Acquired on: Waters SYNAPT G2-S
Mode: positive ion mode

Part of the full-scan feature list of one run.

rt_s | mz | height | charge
1379 | 279.096 | 5.8e2 | -
1379 | 360.959 | 4.8e2 | -
1383 | 785.231 | 5.6e2 | -
1384 | 835.247 | 8.8e2 | -
1384 | 836.226 | 6.2e2 | -
1386 | 226.180 | 5.0e2 | -
1388 | 522.595 | 5.0e2 | -
1390 | 363.372 | 5.0e2 | -
1396 | 781.142 | 7.7e2 | -
1409 | 836.240 | 7.1e2 | -
1409 | 708.127 | 5.2e2 | -
1412 | 631.112 | 4.9e2 | 1
1424 | 836.241 | 5.5e2 | -
1425 | 708.131 | 5.6e2 | -
1432 | 401.215 | 5.7e2 | -
1434 | 688.192 | 5.4e2 | -
1441 | 801.259 | 5.0e2 | -
1444 | 706.135 | 9.4e2 | -
1456 | 781.153 | 9.5e2 | 1
1456 | 423.198 | 4.9e2 | -
1457 | 538.160 | 6.3e2 | -
1469 | 780.157 | 1.1e3 | -
1487 | 537.170 | 5.9e2 | -
1490 | 402.412 | 5.1e2 | -
